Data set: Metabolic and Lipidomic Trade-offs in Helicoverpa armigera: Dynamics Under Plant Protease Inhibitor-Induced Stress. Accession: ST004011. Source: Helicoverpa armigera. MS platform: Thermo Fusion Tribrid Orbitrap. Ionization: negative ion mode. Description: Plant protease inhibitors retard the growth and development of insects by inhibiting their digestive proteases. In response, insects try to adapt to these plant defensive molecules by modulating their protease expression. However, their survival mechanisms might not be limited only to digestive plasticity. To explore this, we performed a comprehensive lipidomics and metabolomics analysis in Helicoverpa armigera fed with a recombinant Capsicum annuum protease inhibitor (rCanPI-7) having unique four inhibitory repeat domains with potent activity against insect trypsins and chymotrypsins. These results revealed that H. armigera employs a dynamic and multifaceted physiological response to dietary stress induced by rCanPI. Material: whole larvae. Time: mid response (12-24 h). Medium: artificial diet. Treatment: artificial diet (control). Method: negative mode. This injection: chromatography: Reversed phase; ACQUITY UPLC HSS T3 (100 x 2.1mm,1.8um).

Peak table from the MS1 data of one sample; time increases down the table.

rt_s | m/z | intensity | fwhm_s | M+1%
366 | 534.3179 | 1.4e4 | 9 | -
368 | 757.4534 | 8.0e4 | 11 | 41
368 | 747.4248 | 3.3e4 | 11 | 46
368 | 327.2177 | 2.1e4 | 383 | -
368 | 494.3253 | 1.2e4 | 18 | -
369 | 367.2641 | 2.3e4 | 12 | -
369 | 490.3302 | 2.2e4 | 18 | 35
369 | 593.3333 | 1.3e4 | 16 | -
371 | 402.3013 | 3.6e4 | 14 | 30
371 | 582.3776 | 1.1e4 | 11 | -
373 | 477.3044 | 4.4e4 | 28 | 31
373 | 891.5258 | 1.6e4 | 11 | 54
375 | 238.9316 | 5.3e4 | 105 | -
375 | 719.5218 | 4.8e4 | 16 | 46
375 | 408.1608 | 2.2e4 | 51 | -
375 | 577.3178 | 1.8e4 | 17 | -
375 | 569.3847 | 1.7e4 | 18 | 42
375 | 590.9024 | 1.4e4 | 121 | -
375 | 380.1663 | 1.4e4 | 32 | -
375 | 390.8806 | 1.2e4 | 73 | -
375 | 360.9740 | 1.0e4 | 58 | -
377 | 306.9190 | 9.3e4 | 106 | -
377 | 308.9161 | 3.1e4 | 108 | -
377 | 436.8769 | 2.8e4 | 69 | -
377 | 919.4744 | 2.7e4 | 48 | -
377 | 369.3008 | 2.6e4 | 14 | -
377 | 723.5545 | 2.5e4 | 21 | 49
377 | 368.8895 | 2.4e4 | 65 | -
377 | 458.8687 | 2.3e4 | 74 | -
377 | 240.9287 | 1.7e4 | 106 | -
377 | 428.9614 | 1.2e4 | 44 | -
377 | 528.8524 | 9.7e3 | 69 | -
378 | 380.3169 | 5.9e4 | 12 | 23
378 | 565.3747 | 2.7e4 | 14 | 44
378 | 366.8746 | 1.2e4 | 48 | -
378 | 506.8613 | 1.2e4 | 46 | -
378 | 555.3456 | 9.5e3 | 14 | -
378 | 889.5110 | 9.2e3 | 10 | 66
383 | 561.3580 | 7.9e4 | 14 | 30
383 | 675.3354 | 4.0e4 | 14 | 34
383 | 551.3292 | 3.6e4 | 16 | -
383 | 553.3260 | 1.7e4 | 14 | -
383 | 574.8488 | 1.2e4 | 48 | -
385 | 567.2611 | 3.7e4 | 16 | 20
385 | 364.8776 | 1.7e4 | 62 | -
385 | 415.2854 | 1.6e4 | 12 | -
385 | 499.2518 | 1.5e4 | 18 | -
385 | 507.8757 | 1.5e4 | 207 | -
385 | 515.3525 | 1.3e4 | 14 | -
385 | 643.2650 | 1.2e4 | 12 | -
385 | 635.2488 | 1.1e4 | 14 | -
385 | 300.9021 | 1.1e4 | 76 | -
387 | 526.8560 | 2.0e4 | 71 | -
387 | 635.4168 | 1.6e4 | 14 | -
387 | 657.2307 | 1.1e4 | 12 | -
389 | 475.3389 | 1.9e4 | 14 | -
389 | 594.8430 | 1.9e4 | 64 | -
389 | 261.1344 | 1.8e4 | 377 | -
389 | 296.8902 | 1.6e4 | 71 | -
389 | 1009.5899 | 1.3e4 | 9 | 59
389 | 808.8339 | 1.1e4 | 48 | -
389 | 552.3326 | 1.1e4 | 14 | -
389 | 496.9492 | 1.0e4 | 53 | -
390 | 483.2786 | 5.9e4 | 16 | 23
390 | 428.3169 | 4.6e4 | 16 | 34
390 | 708.8270 | 1.8e4 | 40 | -
390 | 716.8406 | 1.7e4 | 60 | -
390 | 611.3440 | 1.4e4 | 12 | -
390 | 265.9507 | 1.3e4 | 110 | -
390 | 587.3602 | 1.3e4 | 14 | -
390 | 381.2799 | 1.2e4 | 12 | -
390 | 499.2565 | 9.6e3 | 9 | -
392 | 444.8910 | 4.5e4 | 106 | -
392 | 580.8655 | 3.4e4 | 62 | -
392 | 859.5538 | 3.2e4 | 35 | -
392 | 504.8644 | 3.2e4 | 64 | -
392 | 589.9013 | 3.1e4 | 163 | -
392 | 401.9253 | 2.5e4 | 69 | -
392 | 786.8432 | 2.3e4 | 32 | -
392 | 704.8154 | 2.0e4 | 44 | -
392 | 502.8494 | 1.9e4 | 55 | -
392 | 570.8369 | 1.8e4 | 48 | -
392 | 434.8621 | 1.5e4 | 53 | -
392 | 734.8294 | 1.1e4 | 44 | -
392 | 438.8740 | 1.0e4 | 67 | -
392 | 771.5012 | 9.8e3 | 46 | -
392 | 611.4898 | 9.8e3 | 55 | -
392 | 651.8716 | 9.3e3 | 46 | -
394 | 368.3169 | 4.2e4 | 14 | 25
394 | 874.5453 | 2.9e4 | 21 | 45
394 | 500.8525 | 2.8e4 | 64 | -
394 | 640.8394 | 2.7e4 | 42 | -
394 | 537.9005 | 2.5e4 | 49 | -
394 | 432.8651 | 2.3e4 | 64 | -
394 | 605.8880 | 2.1e4 | 40 | -
394 | 850.8191 | 2.0e4 | 28 | -
394 | 298.8872 | 1.1e4 | 53 | -
394 | 644.8516 | 1.0e4 | 51 | -
394 | 926.5379 | 1.0e4 | 32 | 59
396 | 604.3639 | 4.9e4 | 14 | -
396 | 572.8520 | 2.8e4 | 49 | -
396 | 697.4537 | 1.7e4 | 14 | -
396 | 638.8244 | 1.4e4 | 42 | -
396 | 655.3613 | 1.2e4 | 12 | -
396 | 673.8757 | 1.0e4 | 33 | -
396 | 647.8599 | 9.9e3 | 60 | -
396 | 928.8348 | 9.7e3 | 26 | -
396 | 370.8864 | 9.6e3 | 64 | -
396 | 774.7999 | 9.2e3 | 30 | -
397 | 858.5505 | 6.3e4 | 39 | -
397 | 714.8440 | 4.9e4 | 58 | 15
397 | 669.2808 | 4.2e4 | 12 | 38
397 | 792.8601 | 4.0e4 | 48 | -
397 | 718.8558 | 3.6e4 | 55 | 17
397 | 782.8314 | 3.4e4 | 33 | 17
397 | 469.9128 | 2.8e4 | 49 | -
397 | 541.3681 | 2.7e4 | 14 | 30
397 | 568.8403 | 2.6e4 | 42 | -
397 | 362.2830 | 1.7e4 | 14 | -
397 | 772.8028 | 1.3e4 | 33 | -
397 | 459.8841 | 1.2e4 | 49 | -
397 | 786.4930 | 1.1e4 | 34 | -
397 | 706.8119 | 1.1e4 | 44 | -
397 | 596.8401 | 9.9e3 | 53 | -
397 | 635.2912 | 9.6e3 | 23 | -
399 | 636.8279 | 2.2e4 | 44 | -
399 | 860.8474 | 2.0e4 | 30 | -
399 | 776.8148 | 1.2e4 | 39 | -
399 | 564.9364 | 1.1e4 | 42 | -
399 | 527.8712 | 1.1e4 | 44 | -
399 | 529.8687 | 1.0e4 | 158 | -
399 | 844.8021 | 9.5e3 | 28 | -
401 | 646.8565 | 6.6e4 | 67 | -
401 | 721.5380 | 6.3e4 | 18 | 48
401 | 648.8530 | 2.3e4 | 62 | -
401 | 367.9064 | 1.4e4 | 64 | -
401 | 730.8166 | 1.3e4 | 53 | -
401 | 854.8307 | 1.3e4 | 32 | -
401 | 605.3677 | 1.2e4 | 27 | -
401 | 789.5257 | 1.0e4 | 18 | -
401 | 634.8905 | 1.0e4 | 51 | -
401 | 435.8938 | 9.4e3 | 67 | -
401 | 575.8633 | 9.1e3 | 80 | -
403 | 849.5848 | 1.7e4 | 23 | 47
403 | 411.3116 | 1.2e4 | 20 | -
405 | 596.3934 | 4.5e4 | 12 | 41
405 | 333.9380 | 2.1e4 | 69 | -
405 | 662.8292 | 1.5e4 | 42 | -
405 | 784.8285 | 9.9e3 | 53 | -
406 | 669.2670 | 7.9e4 | 21 | 36
406 | 737.2544 | 5.6e4 | 16 | 35
406 | 873.2292 | 3.0e4 | 16 | 36
406 | 550.2819 | 2.5e4 | 11 | 27
406 | 941.2165 | 2.4e4 | 12 | 51
406 | 523.2629 | 1.9e4 | 23 | -
406 | 659.2384 | 1.9e4 | 9 | -
406 | 727.2256 | 1.7e4 | 11 | -
406 | 591.2508 | 1.6e4 | 11 | -
406 | 1009.2042 | 1.3e4 | 16 | 43
406 | 795.2132 | 1.3e4 | 12 | -
406 | 699.4954 | 1.1e4 | 23 | -
406 | 931.1878 | 1.0e4 | 7 | -
408 | 805.2418 | 4.0e4 | 18 | 38
408 | 799.2254 | 1.2e4 | 11 | -
410 | 856.5344 | 2.3e4 | 39 | 46
410 | 591.3207 | 2.2e4 | 9 | -
410 | 439.8883 | 1.7e4 | 121 | -
410 | 356.1663 | 1.2e4 | 14 | -
410 | 855.5265 | 1.0e4 | 12 | -
412 | 494.3337 | 4.4e4 | 11 | -
412 | 551.3050 | 3.8e4 | 16 | 29
412 | 500.3956 | 3.1e4 | 20 | 33
412 | 711.5060 | 2.1e4 | 16 | 45
412 | 695.2828 | 2.0e4 | 23 | 41
412 | 499.3639 | 1.8e4 | 18 | -
412 | 371.9009 | 1.8e4 | 170 | -
412 | 657.4221 | 1.5e4 | 11 | -
412 | 367.2466 | 1.4e4 | 23 | -
412 | 837.4864 | 1.3e4 | 18 | 57
412 | 799.1330 | 1.2e4 | 12 | -
412 | 323.2201 | 1.2e4 | 14 | -
412 | 611.4294 | 9.9e3 | 46 | -
413 | 589.4477 | 9.4e4 | 75 | 43
413 | 594.3959 | 5.8e4 | 11 | 43
413 | 559.3076 | 5.2e4 | 18 | -
413 | 374.1321 | 4.0e4 | 9 | -
413 | 433.1126 | 3.1e4 | 12 | -
413 | 770.4989 | 2.9e4 | 42 | -
413 | 627.2951 | 2.6e4 | 21 | 36
413 | 381.1613 | 2.5e4 | 18 | -
413 | 431.1115 | 2.2e4 | 11 | -
413 | 514.3747 | 2.1e4 | 11 | 28
413 | 462.3203 | 2.0e4 | 11 | -
413 | 709.4899 | 1.6e4 | 14 | -
413 | 384.1609 | 1.6e4 | 18 | -
413 | 763.2701 | 1.6e4 | 12 | -
413 | 376.1294 | 1.2e4 | 9 | -
413 | 478.3311 | 1.2e4 | 12 | -
413 | 527.1826 | 1.2e4 | 12 | -
413 | 663.1576 | 1.1e4 | 14 | -
413 | 608.3964 | 1.1e4 | 9 | -
413 | 595.1703 | 1.1e4 | 12 | -
413 | 459.1954 | 1.1e4 | 12 | -
413 | 905.4743 | 1.0e4 | 14 | 59
413 | 671.4171 | 9.9e3 | 7 | -
415 | 400.1557 | 6.3e4 | 16 | 18
415 | 338.1974 | 5.4e4 | 59 | -
415 | 361.1632 | 5.3e4 | 29 | 23
415 | 309.1707 | 5.0e4 | 53 | -
415 | 353.1638 | 3.1e4 | 16 | -
415 | 423.1456 | 2.6e4 | 11 | -
415 | 769.5000 | 2.4e4 | 16 | -
415 | 442.1663 | 2.4e4 | 12 | -
415 | 430.1133 | 2.2e4 | 11 | -
415 | 525.3798 | 2.2e4 | 18 | 32
415 | 651.3881 | 2.1e4 | 11 | -
415 | 427.1142 | 1.9e4 | 12 | -
415 | 693.4945 | 1.6e4 | 11 | -
415 | 432.1136 | 1.5e4 | 12 | -
415 | 429.1126 | 1.3e4 | 9 | -
415 | 257.0518 | 1.2e4 | 34 | -
415 | 435.1149 | 1.2e4 | 11 | -
415 | 659.4510 | 1.1e4 | 14 | -
415 | 613.3885 | 1.1e4 | 9 | -
415 | 429.1506 | 1.1e4 | 29 | -
415 | 691.4791 | 1.1e4 | 18 | -
415 | 510.1540 | 1.1e4 | 14 | -
415 | 665.5001 | 1.0e4 | 21 | -
415 | 831.2579 | 9.2e3 | 18 | -
417 | 371.1530 | 7.0e4 | 16 | 13
417 | 353.2698 | 6.1e4 | 20 | -
417 | 301.2384 | 1.9e4 | 20 | -
417 | 575.3737 | 1.9e4 | 14 | -
417 | 763.5370 | 1.8e4 | 11 | 61
417 | 527.3380 | 1.6e4 | 32 | -
417 | 447.3329 | 1.2e4 | 14 | -
417 | 269.1395 | 1.0e4 | 71 | -
419 | 599.3956 | 1.1e4 | 16 | -
419 | 1147.4347 | 1.0e4 | 30 | -
421 | 459.3483 | 2.0e4 | 14 | 42
421 | 668.3922 | 1.2e4 | 11 | -
421 | 595.3490 | 9.2e3 | 12 | -
422 | 875.5317 | 4.6e4 | 12 | 63
422 | 508.3409 | 3.1e4 | 16 | -
424 | 636.4068 | 4.4e4 | 9 | 44
424 | 383.3167 | 2.0e4 | 14 | -
426 | 873.5164 | 3.2e4 | 12 | 59
426 | 596.3936 | 3.1e4 | 14 | 30
426 | 533.2347 | 2.3e4 | 18 | 26
428 | 536.3724 | 4.3e4 | 12 | 35
428 | 859.5361 | 3.7e4 | 11 | 47
428 | 943.4721 | 3.4e4 | 52 | 53
428 | 379.1795 | 2.9e4 | 14 | -
428 | 905.5428 | 2.6e4 | 12 | 64
428 | 651.3756 | 2.4e4 | 11 | 44
428 | 481.3324 | 2.0e4 | 21 | 29
428 | 1011.4595 | 2.0e4 | 45 | 63
428 | 522.9147 | 1.8e4 | 133 | -
428 | 299.9191 | 1.8e4 | 29 | -
428 | 895.5140 | 1.8e4 | 12 | 76
428 | 1079.4468 | 1.4e4 | 30 | 52
428 | 928.5535 | 1.4e4 | 20 | 73
428 | 621.1860 | 1.2e4 | 23 | -
428 | 735.5058 | 1.2e4 | 18 | -
430 | 426.1717 | 6.8e4 | 12 | 21
430 | 593.4793 | 6.8e4 | 21 | 41
430 | 400.1480 | 6.3e4 | 11 | 18
430 | 646.4275 | 5.7e4 | 9 | 44
430 | 459.1286 | 3.6e4 | 14 | -
430 | 265.1480 | 3.5e4 | 21 | -
430 | 468.1823 | 3.3e4 | 12 | -
430 | 349.2361 | 3.1e4 | 21 | -
430 | 453.1302 | 2.4e4 | 11 | -
430 | 457.1276 | 2.4e4 | 14 | -
430 | 458.1300 | 2.2e4 | 11 | -
430 | 456.1293 | 2.1e4 | 14 | -
430 | 329.1526 | 2.0e4 | 12 | -
430 | 649.4805 | 1.8e4 | 16 | -
430 | 505.3360 | 1.7e4 | 27 | 43
430 | 461.1308 | 1.4e4 | 11 | -
430 | 485.2106 | 1.3e4 | 27 | -
430 | 553.1987 | 1.3e4 | 25 | -
430 | 689.1736 | 1.2e4 | 28 | -
430 | 536.1701 | 1.1e4 | 14 | -
430 | 608.1517 | 1.0e4 | 9 | -
430 | 474.3229 | 9.3e3 | 11 | -
431 | 609.4741 | 7.7e4 | 16 | 43
431 | 327.2541 | 6.4e4 | 21 | 22
431 | 473.2827 | 4.0e4 | 43 | 27
431 | 377.2729 | 3.4e4 | 53 | -
431 | 563.5049 | 3.3e4 | 9 | 44
431 | 236.1054 | 2.7e4 | 45 | -
431 | 433.3693 | 2.7e4 | 9 | 26
431 | 469.3454 | 2.3e4 | 11 | 30
431 | 325.1843 | 2.1e4 | 37 | -
431 | 339.2002 | 1.9e4 | 41 | -
431 | 449.1614 | 1.7e4 | 12 | -
431 | 410.1768 | 1.7e4 | 11 | -
431 | 455.1286 | 1.6e4 | 11 | -
431 | 773.5177 | 1.6e4 | 48 | -
431 | 310.1740 | 1.2e4 | 52 | -
431 | 479.3740 | 1.2e4 | 12 | -
431 | 221.1546 | 9.4e3 | 39 | -
431 | 677.4616 | 9.3e3 | 21 | -
433 | 615.3309 | 7.5e4 | 9 | 28
433 | 983.5663 | 5.0e4 | 9 | 61
433 | 395.2439 | 4.7e4 | 9 | 20
433 | 693.3473 | 2.3e4 | 18 | 45
433 | 642.3498 | 2.3e4 | 11 | 23
433 | 571.3313 | 2.3e4 | 7 | -
433 | 407.1770 | 2.1e4 | 16 | -
433 | 311.1687 | 2.0e4 | 37 | -
433 | 432.3612 | 1.6e4 | 9 | -
433 | 619.4582 | 1.5e4 | 41 | 37
433 | 1010.5852 | 1.4e4 | 7 | -
433 | 841.5440 | 1.0e4 | 23 | -
435 | 683.2828 | 8.4e4 | 21 | 31
435 | 397.1688 | 5.0e4 | 21 | 15
435 | 887.2450 | 2.6e4 | 16 | 42
435 | 537.2790 | 1.9e4 | 25 | -
435 | 605.2664 | 1.4e4 | 16 | -
435 | 673.2539 | 1.3e4 | 27 | -
435 | 955.2323 | 1.3e4 | 23 | 50
435 | 564.2979 | 1.3e4 | 14 | -
435 | 463.3433 | 1.1e4 | 16 | -
435 | 567.3692 | 1.0e4 | 12 | -
435 | 741.2416 | 1.0e4 | 27 | -
437 | 751.2701 | 5.9e4 | 16 | 40
437 | 819.2578 | 3.8e4 | 16 | 44
437 | 675.4958 | 3.3e4 | 16 | 38
437 | 837.6289 | 2.1e4 | 11 | 50
437 | 525.3351 | 2.0e4 | 16 | -
437 | 1023.2197 | 1.1e4 | 16 | -
438 | 840.5401 | 2.0e4 | 20 | -
438 | 746.4990 | 1.5e4 | 34 | 46
438 | 723.5954 | 1.5e4 | 12 | 50
438 | 752.4877 | 1.4e4 | 21 | -
438 | 456.2187 | 1.2e4 | 25 | -
438 | 479.2993 | 1.0e4 | 23 | -
440 | 457.2265 | 7.3e4 | 12 | 28
440 | 780.5220 | 1.1e4 | 7 | -
440 | 535.1812 | 9.7e3 | 11 | -
442 | 281.1758 | 9.7e3 | 85 | -
442 | 473.2214 | 9.2e3 | 16 | -
444 | 559.3076 | 5.9e4 | 16 | 30
444 | 695.2827 | 3.0e4 | 11 | 23
444 | 695.5223 | 2.9e4 | 30 | 48
444 | 341.2697 | 2.0e4 | 20 | -
444 | 651.4963 | 1.7e4 | 32 | -
444 | 440.2236 | 1.4e4 | 28 | -
444 | 831.2579 | 1.2e4 | 7 | -
446 | 627.2952 | 2.6e4 | 16 | 37
446 | 825.1078 | 1.4e4 | 14 | 52
446 | 763.2702 | 1.4e4 | 11 | -
449 | 905.4738 | 1.8e4 | 12 | 59
449 | 834.5510 | 1.3e4 | 32 | -
451 | 769.4992 | 3.7e4 | 14 | 59
451 | 837.4863 | 2.5e4 | 16 | 45
451 | 929.5787 | 2.4e4 | 11 | 48
451 | 571.4372 | 1.9e4 | 43 | -
451 | 539.4321 | 1.8e4 | 34 | 33
451 | 605.4545 | 1.6e4 | 11 | -
451 | 973.4611 | 1.3e4 | 11 | 45
451 | 730.8177 | 9.9e3 | 20 | -
453 | 421.3113 | 2.0e4 | 12 | -
453 | 876.5612 | 1.8e4 | 20 | 55
454 | 721.5379 | 4.6e4 | 18 | 49
454 | 673.4542 | 1.4e4 | 11 | -
454 | 788.5088 | 1.0e4 | 18 | -
456 | 481.3359 | 4.3e4 | 11 | 36
456 | 792.8605 | 3.2e4 | 21 | -
456 | 697.5388 | 2.8e4 | 11 | 38
456 | 782.8319 | 2.4e4 | 21 | -
456 | 310.2106 | 1.9e4 | 403 | -
456 | 931.5943 | 1.8e4 | 12 | 61
456 | 860.8479 | 1.6e4 | 14 | -
456 | 897.4902 | 1.5e4 | 25 | -
456 | 967.5714 | 1.4e4 | 9 | -
456 | 428.9616 | 1.1e4 | 28 | -
456 | 579.8727 | 1.0e4 | 28 | -
456 | 784.8285 | 9.1e3 | 14 | -
458 | 977.6001 | 3.1e4 | 9 | -
458 | 786.8436 | 1.2e4 | 21 | -
458 | 708.8274 | 1.2e4 | 20 | -
458 | 850.8190 | 1.1e4 | 18 | -
460 | 723.5541 | 3.7e4 | 14 | 52
462 | 699.4703 | 2.3e4 | 12 | 34
462 | 567.4632 | 2.0e4 | 20 | -
462 | 493.3063 | 1.6e4 | 11 | -
462 | 560.3333 | 1.4e4 | 16 | -
462 | 805.5096 | 1.0e4 | 28 | -
462 | 313.2750 | 9.9e3 | 28 | -
462 | 628.3220 | 9.4e3 | 14 | -
463 | 737.5219 | 9.2e4 | 14 | 46
463 | 595.2931 | 6.3e4 | 20 | 41
463 | 527.2822 | 5.0e4 | 18 | 27
463 | 527.2870 | 4.2e4 | 20 | 32
463 | 597.3806 | 2.2e4 | 18 | 40
463 | 527.2754 | 2.0e4 | 14 | -
463 | 689.2660 | 1.9e4 | 27 | -
